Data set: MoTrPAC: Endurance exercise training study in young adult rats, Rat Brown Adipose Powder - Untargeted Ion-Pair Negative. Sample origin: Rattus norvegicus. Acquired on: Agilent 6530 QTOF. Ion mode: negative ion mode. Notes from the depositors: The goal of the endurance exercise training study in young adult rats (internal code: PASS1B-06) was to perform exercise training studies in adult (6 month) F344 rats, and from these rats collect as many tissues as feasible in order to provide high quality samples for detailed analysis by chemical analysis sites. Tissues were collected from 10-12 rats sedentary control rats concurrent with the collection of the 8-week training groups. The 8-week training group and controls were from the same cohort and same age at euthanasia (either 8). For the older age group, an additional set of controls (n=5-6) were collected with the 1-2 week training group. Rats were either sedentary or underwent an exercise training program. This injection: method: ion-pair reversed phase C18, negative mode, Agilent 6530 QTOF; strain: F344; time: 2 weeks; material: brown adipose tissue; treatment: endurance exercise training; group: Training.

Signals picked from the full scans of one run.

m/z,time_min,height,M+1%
745.168,13.97,2.5e3,-
1145.064,13.97,2.3e3,-
1111.053,13.97,2.3e3,-
572.311,13.98,3.2e3,-
1187.061,13.98,2.4e3,-
1159.056,13.98,2.3e3,-
826.759,14.05,1.3e4,-
996.709,14.05,1.1e4,-
1105.019,14.05,2.5e3,-
1049.011,14.05,2.3e3,-
471.248,14.07,6.7e3,47
1179.021,14.07,3.1e3,-
1073.013,14.07,2.9e3,-
1115.013,14.07,2.6e3,-
225.919,14.07,2.5e3,-
1005.007,14.07,2.3e3,-
911.734,14.08,1.2e4,-
484.262,14.08,3.9e3,-
1109.012,14.08,3.5e3,-
1125.018,14.08,3.1e3,-
1038.998,14.08,3.1e3,-
1153.027,14.08,3.1e3,-
1143.016,14.08,3.0e3,-
1163.022,14.08,3.0e3,-
497.151,14.08,3.0e3,-
1171.023,14.08,2.9e3,-
1107.015,14.08,2.7e3,-
1099.018,14.08,2.7e3,-
1091.012,14.08,2.7e3,-
1083.014,14.08,2.6e3,-
1013.004,14.08,2.5e3,-
1063.014,14.08,2.3e3,-
1023.003,14.08,2.2e3,89
1137.015,14.10,3.4e3,-
990.252,14.10,3.3e3,-
1181.022,14.10,3.2e3,-
1139.017,14.10,3.1e3,-
1195.023,14.10,2.9e3,-
1055.015,14.10,2.8e3,-
1101.017,14.10,2.6e3,91
1061.010,14.10,2.5e3,-
1122.982,14.12,4.3e3,-
512.269,14.12,4.0e3,39
1165.019,14.12,3.6e3,-
1169.017,14.12,3.4e3,-
1193.020,14.12,3.3e3,-
1127.013,14.12,3.2e3,-
1089.004,14.12,3.1e3,-
1157.019,14.12,3.0e3,-
143.986,14.12,2.4e3,-
401.885,14.13,1.2e4,-
1183.020,14.13,3.4e3,-
1135.017,14.13,3.3e3,-
1159.022,14.13,3.2e3,62
1057.011,14.13,2.9e3,-
1054.023,14.13,2.6e3,-
1029.005,14.13,2.4e3,-
1027.007,14.13,2.3e3,-
996.696,14.15,1.1e4,-
1166.642,14.15,7.6e3,-
953.008,14.15,4.9e3,-
1106.998,14.15,3.4e3,-
1103.013,14.15,3.0e3,-
1081.003,14.15,2.7e3,-
1008.997,14.15,2.5e3,-
1112.020,14.15,2.5e3,-
471.242,14.17,6.3e3,-
868.023,14.17,4.5e3,-
1117.002,14.17,3.6e3,-
1163.000,14.17,3.1e3,-
1045.002,14.17,3.0e3,-
825.988,14.17,2.3e3,-
1037.992,14.18,5.1e3,-
1133.011,14.18,3.7e3,-
1080.021,14.18,2.3e3,-
1016.251,14.20,5.2e3,-
1129.001,14.20,3.6e3,-
1142.996,14.20,3.6e3,-
1138.999,14.20,3.5e3,-
1177.000,14.20,3.5e3,-
1052.994,14.20,3.5e3,-
1175.000,14.20,3.3e3,-
1075.000,14.20,3.2e3,-
1088.991,14.20,3.2e3,-
467.266,14.20,3.0e3,-
564.269,14.22,1.2e4,35
130.939,14.22,1.0e4,-
1081.668,14.22,9.1e3,-
231.934,14.22,6.2e3,-
283.124,14.22,4.3e3,-
1150.998,14.22,4.2e3,-
1136.997,14.22,3.7e3,-
1086.994,14.22,3.4e3,-
1104.998,14.22,3.3e3,-
1080.989,14.22,3.3e3,-
1178.998,14.22,3.3e3,-
1058.992,14.22,3.1e3,-
1072.996,14.22,3.1e3,-
694.925,14.22,3.0e3,-
1178.026,14.22,2.5e3,-
553.276,14.23,4.2e3,56
1100.997,14.23,3.6e3,-
1182.999,14.23,3.4e3,-
1064.003,14.23,3.3e3,-
1092.995,14.23,3.3e3,-
1048.996,14.23,3.2e3,-
1054.994,14.23,3.2e3,-
1028.992,14.23,3.0e3,-
1046.995,14.23,2.9e3,-
1062.987,14.23,2.8e3,-
1044.986,14.23,2.6e3,-
927.991,14.23,2.5e3,73
986.994,14.23,2.4e3,-
1153.000,14.25,3.7e3,-
1135.001,14.25,3.6e3,-
1185.000,14.25,3.5e3,-
1145.000,14.25,3.5e3,-
1079.000,14.25,3.4e3,-
1090.993,14.25,3.3e3,-
1030.003,14.25,3.3e3,-
1182.014,14.25,3.3e3,-
1132.999,14.25,3.3e3,-
1102.995,14.25,3.3e3,-
1094.997,14.25,3.2e3,-
1042.991,14.25,3.2e3,-
1150.012,14.25,3.1e3,-
1012.990,14.25,2.9e3,-
1174.020,14.25,2.9e3,-
415.334,14.25,2.9e3,-
918.984,14.25,2.5e3,-
1111.014,14.27,3.7e3,94
1120.997,14.27,3.5e3,-
1082.995,14.27,3.4e3,-
1156.999,14.27,3.4e3,96
1140.997,14.27,3.3e3,-
1056.994,14.27,3.1e3,-
1032.018,14.27,3.1e3,-
1014.234,14.27,2.9e3,32
1076.993,14.27,2.8e3,-
1026.990,14.27,2.8e3,-
1022.989,14.27,2.8e3,-
1014.988,14.27,2.8e3,-
990.989,14.27,2.8e3,-
996.986,14.27,2.8e3,-
1039.181,14.27,2.3e3,-
966.992,14.27,2.3e3,-
992.253,14.28,6.9e3,45
1160.999,14.28,3.8e3,-
1196.014,14.28,3.8e3,93
1166.998,14.28,3.5e3,95
516.231,14.28,3.4e3,-
1020.996,14.28,3.1e3,-
1068.995,14.28,3.1e3,-
1106.995,14.28,3.0e3,110
1096.017,14.28,3.0e3,-
771.150,14.28,2.9e3,-
1010.991,14.28,2.7e3,-
1002.994,14.28,2.6e3,-
988.990,14.28,2.5e3,-
985.998,14.28,2.5e3,-
968.983,14.28,2.5e3,-
542.291,14.28,2.5e3,-
964.987,14.28,2.4e3,-
856.123,14.28,2.4e3,-
434.267,14.30,7.2e3,29
494.260,14.30,6.0e3,34
1155.000,14.30,3.7e3,-
1038.988,14.30,3.6e3,-
1096.993,14.30,3.4e3,-
1082.006,14.30,3.4e3,-
1164.997,14.30,3.4e3,-
1066.991,14.30,3.3e3,-
1189.001,14.30,3.3e3,99
1192.998,14.30,3.2e3,-
1060.993,14.30,3.1e3,-
1011.999,14.30,2.9e3,-
1132.018,14.30,2.9e3,-
1036.992,14.30,2.6e3,-
1000.995,14.30,2.6e3,-
1008.986,14.30,2.6e3,-
1034.990,14.30,2.6e3,-
957.999,14.30,2.6e3,-
938.988,14.30,2.4e3,-
941.999,14.30,2.3e3,83
316.908,14.32,8.1e3,-
572.287,14.32,6.0e3,44
484.256,14.32,4.5e3,-
1188.013,14.32,3.4e3,-
1116.008,14.32,3.3e3,-
1074.004,14.32,3.3e3,-
1134.006,14.32,3.3e3,-
1108.990,14.32,3.3e3,-
1118.008,14.32,3.2e3,101
1090.004,14.32,3.1e3,-
1181.004,14.32,3.1e3,-
1032.002,14.32,3.0e3,-
1136.008,14.32,3.0e3,-
977.999,14.32,2.7e3,85
1030.988,14.32,2.7e3,-
1048.990,14.32,2.6e3,-
456.289,14.32,2.5e3,-
401.882,14.33,1.2e4,-
266.201,14.33,6.2e3,-
1122.978,14.33,4.8e3,-
1130.011,14.33,3.8e3,-
1054.004,14.33,3.7e3,-
995.992,14.33,3.6e3,-
1048.002,14.33,3.5e3,-
1144.009,14.33,3.3e3,-
1132.009,14.33,3.3e3,-
1146.007,14.33,3.3e3,-
1122.009,14.33,3.2e3,-
1078.005,14.33,3.2e3,-
1142.010,14.33,3.2e3,-
1005.999,14.33,3.1e3,-
1064.990,14.33,3.1e3,-
1050.007,14.33,3.1e3,-
1126.998,14.33,3.1e3,-
1003.996,14.33,3.0e3,-
329.193,14.33,2.9e3,-
1046.001,14.33,2.8e3,-
1018.002,14.33,2.8e3,92
940.002,14.33,2.3e3,-
929.991,14.33,2.3e3,-
972.232,14.35,8.9e3,45
952.998,14.35,4.8e3,64
994.217,14.35,3.5e3,-
1062.002,14.35,3.5e3,-
1156.012,14.35,3.4e3,-
1100.003,14.35,3.3e3,-
1022.001,14.35,3.2e3,-
1086.007,14.35,3.2e3,73
1007.999,14.35,3.2e3,-
1023.993,14.35,3.1e3,-
1076.006,14.35,3.1e3,-
391.271,14.35,2.9e3,-
1074.994,14.35,2.8e3,-
998.992,14.35,2.7e3,-
965.997,14.35,2.6e3,-
947.997,14.35,2.6e3,-
1016.999,14.35,2.5e3,-
955.998,14.35,2.4e3,-
943.993,14.35,2.3e3,-
956.988,14.35,2.3e3,-
931.985,14.35,2.2e3,-
744.924,14.37,4.5e3,-
1174.009,14.37,3.7e3,-
1124.005,14.37,3.5e3,-
1198.015,14.37,3.4e3,-
1066.004,14.37,3.3e3,-
1140.007,14.37,3.3e3,-
1110.010,14.37,3.3e3,-
1052.004,14.37,3.2e3,-
1194.013,14.37,3.2e3,-
1036.006,14.37,3.2e3,-
989.998,14.37,3.1e3,-
1092.005,14.37,3.1e3,-
1026.000,14.37,3.0e3,-
1042.004,14.37,3.0e3,-
1176.010,14.37,3.0e3,-
998.002,14.37,2.9e3,-
498.275,14.37,2.5e3,-
910.972,14.37,2.4e3,-
1166.010,14.38,3.6e3,75
1100.009,14.38,3.5e3,-
1106.005,14.38,3.3e3,-
1028.000,14.38,3.3e3,-
1148.009,14.38,3.1e3,-
1102.007,14.38,3.1e3,-
605.033,14.38,3.1e3,-
1058.002,14.38,3.0e3,78
1010.001,14.38,2.9e3,-
538.277,14.38,2.4e3,-
859.972,14.38,2.3e3,-
529.331,14.40,1.3e4,27
350.112,14.40,6.2e3,-
567.295,14.40,4.8e3,-
132.919,14.40,4.2e3,-
1160.010,14.40,3.8e3,-
1034.002,14.40,3.6e3,-
1094.007,14.40,3.3e3,-
1020.002,14.40,3.0e3,-
1110.999,14.40,2.9e3,-
991.999,14.40,2.8e3,96
975.999,14.40,2.7e3,-
973.999,14.40,2.7e3,-
951.995,14.40,2.5e3,-
961.996,14.40,2.4e3,-
933.996,14.40,2.4e3,-
440.142,14.42,4.6e3,31
1128.009,14.42,3.7e3,-
1180.014,14.42,3.5e3,-
1098.006,14.42,3.5e3,-
1014.000,14.42,3.0e3,-
977.983,14.42,2.9e3,-
1018.273,14.42,2.8e3,50
1131.006,14.42,2.5e3,-
959.997,14.42,2.4e3,-
503.296,14.43,9.8e3,26
1127.113,14.43,3.8e3,68
566.290,14.43,3.6e3,-
1152.012,14.43,3.5e3,-
1184.012,14.43,3.4e3,-
1172.011,14.43,3.4e3,-
1186.013,14.43,3.3e3,-
1154.012,14.43,3.0e3,-
1044.006,14.43,3.0e3,-
969.995,14.43,2.9e3,-
332.177,14.43,2.8e3,-
115.916,14.43,2.5e3,-
971.999,14.43,2.4e3,-
891.963,14.45,1.0e4,27
520.268,14.45,8.3e3,-
389.294,14.45,5.9e3,33
1061.912,14.45,5.8e3,-
970.217,14.45,5.0e3,49
1104.008,14.45,4.2e3,-
1126.008,14.45,4.1e3,-
1039.997,14.45,3.6e3,-
1162.010,14.45,3.5e3,-
1068.007,14.45,3.4e3,-
1080.007,14.45,3.4e3,-
1084.004,14.45,3.3e3,-
1164.016,14.45,3.2e3,-
1070.003,14.45,3.2e3,-
1192.011,14.45,3.1e3,-
1016.001,14.45,3.1e3,-
1096.000,14.45,3.0e3,-
450.337,14.45,2.5e3,-
1177.008,14.45,2.4e3,-
503.361,14.47,1.0e4,24
787.219,14.47,7.2e3,40
872.194,14.47,6.6e3,38
309.141,14.47,6.4e3,-
595.289,14.47,5.9e3,32
617.271,14.47,5.5e3,-
702.245,14.47,5.1e3,44
957.167,14.47,5.0e3,45
1146.885,14.47,4.9e3,31
379.141,14.47,4.0e3,-
365.221,14.47,3.7e3,-
618.274,14.47,3.6e3,44
648.310,14.47,2.4e3,-
967.995,14.47,2.4e3,-
62.984,14.47,2.3e3,-
976.942,14.48,8.1e3,-
494.280,14.48,4.6e3,-
1042.139,14.48,4.2e3,59
494.309,14.48,3.7e3,-
1056.008,14.48,3.2e3,-
1178.006,14.48,3.2e3,-
570.308,14.48,3.2e3,-
1138.009,14.48,3.0e3,-
987.998,14.48,3.0e3,-
945.994,14.48,2.4e3,-
472.320,14.50,4.2e3,-
1072.007,14.50,3.4e3,-
963.996,14.50,2.9e3,-
1000.000,14.50,2.3e3,-
402.280,14.52,2.4e3,-
1044.294,14.53,1.2e4,49
1066.274,14.53,4.1e3,52
291.186,14.53,3.4e3,-
949.993,14.53,2.8e3,-
1001.998,14.53,2.6e3,-
388.231,14.55,8.6e3,-
564.294,14.55,7.7e3,-
280.149,14.55,4.6e3,-
328.186,14.55,4.2e3,-
498.327,14.55,2.7e3,-
977.994,14.55,2.4e3,-
1178.015,14.57,2.8e3,-
334.195,14.57,2.7e3,-
998.254,14.57,2.5e3,-
974.259,14.58,6.6e3,44
853.185,14.58,5.8e3,-
581.314,14.58,5.3e3,-
489.350,14.58,4.9e3,-
612.365,14.58,3.7e3,-
529.316,14.60,9.4e3,-
768.212,14.60,8.6e3,30
938.161,14.60,4.9e3,-
592.311,14.60,2.9e3,-
1160.915,14.60,2.9e3,-
905.986,14.62,7.8e3,28
990.966,14.62,5.9e3,-
995.406,14.62,2.9e3,-
821.011,14.63,1.1e4,30
505.331,14.63,9.8e3,30
745.448,14.63,9.7e3,48
279.156,14.63,9.6e3,-
227.196,14.63,7.6e3,-
518.256,14.63,7.5e3,32
737.417,14.63,4.5e3,-
754.502,14.63,4.2e3,-
1075.957,14.63,4.2e3,-
688.206,14.63,3.6e3,-
810.572,14.63,3.3e3,-
527.312,14.63,3.2e3,-
570.303,14.63,2.9e3,50
